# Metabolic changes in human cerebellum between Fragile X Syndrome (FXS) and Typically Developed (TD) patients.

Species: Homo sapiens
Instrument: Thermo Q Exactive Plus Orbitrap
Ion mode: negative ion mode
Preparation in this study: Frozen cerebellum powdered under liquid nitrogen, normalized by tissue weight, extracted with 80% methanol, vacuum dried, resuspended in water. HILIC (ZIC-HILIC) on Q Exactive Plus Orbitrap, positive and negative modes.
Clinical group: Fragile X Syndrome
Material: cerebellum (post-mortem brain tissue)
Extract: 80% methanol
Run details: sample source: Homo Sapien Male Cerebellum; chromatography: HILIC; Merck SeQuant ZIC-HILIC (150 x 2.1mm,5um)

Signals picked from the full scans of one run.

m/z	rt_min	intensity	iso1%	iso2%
182.854	7.70	2.8e4	-	-
122.032	7.70	2.0e4	-	-
232.094	7.70	1.8e4	-	-
166.043	7.70	1.8e4	-	-
245.125	7.70	1.8e4	-	-
100.984	7.72	1.5e5	-	-
118.926	7.72	1.5e5	-	-
161.913	7.72	1.3e5	-	-
162.959	7.72	3.3e4	-	-
182.864	7.72	3.2e4	-	-
250.037	7.72	2.1e4	-	-
244.906	7.72	1.9e4	-	-
130.925	7.72	1.8e4	-	-
240.888	7.72	3.2e4	-	-
118.932	7.74	4.9e4	-	-
272.063	7.74	4.5e4	20	-
216.869	7.74	3.3e4	-	-
109.941	7.74	3.2e4	-	-
94.925	7.74	2.6e4	-	-
194.876	7.74	2.3e4	-	-
166.858	7.74	2.2e4	-	-
201.113	7.74	2.1e4	-	-
118.050	7.77	1.9e5	-	-
143.915	7.77	1.6e5	-	-
92.928	7.77	1.4e5	-	-
204.913	7.77	3.5e4	-	-
189.087	7.77	2.9e4	-	-
228.932	7.77	1.8e4	-	-
225.089	7.77	1.8e4	-	-
196.903	7.79	3.6e4	-	-
97.028	7.79	3.4e4	-	-
357.013	7.79	2.2e4	-	-
183.102	7.79	2.1e4	-	-
202.890	7.79	1.8e4	-	-
127.039	7.79	1.7e4	-	-
115.039	7.82	1.4e5	-	-
116.923	7.82	3.2e4	-	-
325.089	7.82	2.7e4	-	-
190.848	7.82	2.5e4	-	-
124.000	7.82	2.0e4	-	-
166.022	7.82	1.8e4	-	-
136.996	7.82	1.8e4	-	-
191.981	7.84	6.4e4	-	-
158.042	7.84	3.3e4	-	-
257.953	7.84	3.2e4	-	-
192.978	7.84	2.3e4	-	-
315.011	7.84	2.3e4	-	-
257.969	7.84	2.3e4	-	-
207.139	7.84	2.3e4	-	-
291.907	7.84	2.1e4	-	-
330.081	7.84	2.1e4	-	-
74.989	7.84	1.9e4	-	-
259.091	7.85	3.7e4	-	-
203.028	7.87	1.4e5	-	-
155.975	7.87	6.5e4	-	-
217.976	7.87	3.6e4	-	-
193.976	7.87	3.4e4	-	-
166.957	7.87	3.0e4	-	-
173.986	7.87	2.8e4	-	-
293.029	7.87	2.8e4	-	-
94.992	7.87	2.7e4	-	-
172.142	7.87	2.4e4	-	-
82.953	7.87	2.1e4	-	-
141.055	7.87	1.8e4	-	-
242.052	7.89	3.2e4	-	-
258.009	7.89	2.2e4	-	-
94.029	7.89	2.0e4	-	-
189.077	7.89	1.9e4	-	-
175.061	7.89	1.9e4	-	-
291.962	7.89	1.8e4	-	-
114.055	7.89	1.7e4	-	-
305.040	7.90	2.1e4	-	-
302.073	7.91	7.4e4	-	-
192.036	7.91	6.1e4	-	-
191.067	7.91	3.6e4	-	-
219.991	7.91	3.3e4	-	-
130.040	7.91	3.2e4	-	-
137.035	7.91	3.1e4	-	-
105.045	7.91	3.0e4	-	-
147.028	7.91	2.7e4	-	-
187.061	7.91	2.6e4	-	-
173.045	7.91	2.0e4	-	-
245.114	7.91	1.9e4	-	-
228.990	7.91	1.9e4	-	-
319.107	7.91	1.8e4	-	-
107.043	7.91	1.8e4	-	-
137.939	7.91	1.8e4	-	-
271.103	7.94	6.6e4	14	-
138.019	7.94	2.4e4	-	-
285.954	7.94	2.2e4	-	-
230.019	7.94	2.0e4	-	-
436.110	7.94	1.9e4	-	-
339.033	7.94	2.3e4	-	-
269.965	7.94	1.8e4	-	-
89.042	7.96	1.6e5	-	-
168.017	7.96	6.7e4	-	-
305.096	7.96	5.2e4	-	-
139.983	7.96	3.7e4	-	-
155.070	7.96	2.7e4	-	-
205.987	7.96	2.3e4	-	-
321.070	7.96	2.0e4	-	-
74.989	7.96	1.9e4	-	-
213.143	7.96	1.8e4	-	-
317.051	7.99	8.0e4	-	-
203.982	7.99	3.9e4	-	-
97.028	7.99	2.5e4	-	-
204.990	7.99	2.4e4	-	-
143.034	7.99	2.4e4	-	-
247.963	7.99	2.1e4	-	-
115.050	7.99	2.0e4	-	-
114.055	7.99	2.0e4	-	-
470.104	7.99	1.9e4	31	-
423.032	7.99	1.7e4	-	-
341.150	8.01	1.6e5	-	-
299.088	8.01	1.6e5	13	8
227.992	8.01	9.5e4	-	-
140.939	8.01	9.2e4	-	-
162.957	8.01	6.9e4	-	-
449.119	8.01	4.4e4	-	-
374.032	8.01	3.7e4	-	-
414.171	8.01	2.9e4	16	-
540.217	8.01	2.8e4	-	-
218.078	8.01	2.4e4	-	-
319.047	8.01	2.4e4	-	-
200.173	8.01	2.3e4	-	-
185.997	8.01	2.3e4	-	-
247.972	8.01	2.2e4	-	-
166.022	8.01	2.1e4	-	-
93.017	8.01	2.1e4	-	-
170.041	8.01	2.1e4	-	-
401.024	8.01	2.0e4	-	-
317.042	8.01	2.0e4	-	-
589.218	8.01	1.9e4	-	-
261.132	8.02	1.6e5	10	-
436.165	8.02	1.0e5	17	-
450.116	8.02	4.3e4	19	12
601.173	8.02	4.0e4	43	45
231.986	8.02	2.1e4	-	-
494.202	8.02	2.0e4	43	-
448.121	8.03	1.1e5	-	-
230.987	8.03	6.3e4	18	-
170.996	8.03	6.2e4	-	-
203.992	8.03	5.6e4	-	-
147.029	8.03	4.5e4	-	-
90.043	8.03	3.9e4	-	-
214.044	8.03	3.5e4	-	-
406.099	8.03	3.5e4	-	-
231.098	8.03	3.2e4	-	-
111.044	8.03	2.5e4	-	-
139.006	8.03	2.2e4	-	-
116.932	8.03	2.1e4	-	-
355.188	8.03	2.1e4	-	-
206.030	8.03	2.1e4	-	-
523.272	8.03	1.9e4	-	-
264.966	8.03	1.9e4	-	-
183.138	8.03	1.8e4	-	-
302.101	8.03	1.8e4	-	-
649.305	8.03	1.7e4	32	-
256.096	8.04	1.1e5	-	-
472.179	8.04	9.0e4	16	-
269.980	8.04	9.0e4	-	-
392.201	8.04	5.4e4	10	-
654.341	8.04	2.5e4	28	-
676.323	8.04	1.7e4	26	-
112.050	8.06	2.0e5	-	-
154.061	8.06	1.0e5	-	-
197.021	8.06	8.2e4	-	-
452.139	8.06	4.1e4	14	-
275.030	8.06	3.5e4	-	-
310.126	8.06	3.0e4	-	-
342.153	8.06	3.0e4	14	-
213.149	8.06	2.5e4	-	-
545.254	8.06	2.2e4	-	-
226.048	8.06	2.2e4	-	-
94.925	8.06	2.1e4	-	-
170.081	8.06	2.0e4	-	-
179.055	8.06	1.8e4	-	-
211.082	8.08	1.1e5	-	-
161.970	8.08	2.2e4	-	-
116.034	8.08	2.1e4	-	-
319.091	8.08	1.8e4	-	-
100.984	8.11	1.5e5	-	-
404.105	8.11	5.7e4	19	-
278.982	8.11	4.5e4	-	-
97.039	8.11	3.2e4	-	-
147.028	8.11	3.1e4	-	-
110.024	8.11	2.6e4	-	-
164.954	8.11	2.1e4	-	-
274.078	8.11	3.9e4	-	-
294.029	8.13	7.1e4	-	-
273.077	8.13	2.9e4	-	-
253.031	8.13	2.2e4	-	-
269.024	8.13	2.0e4	-	-
211.134	8.13	1.8e4	-	-
298.113	8.13	1.5e5	15	-
169.086	8.15	2.8e4	-	-
332.051	8.15	2.8e4	-	-
314.088	8.15	2.4e4	-	-
320.095	8.15	2.4e4	-	-
143.034	8.15	2.3e4	-	-
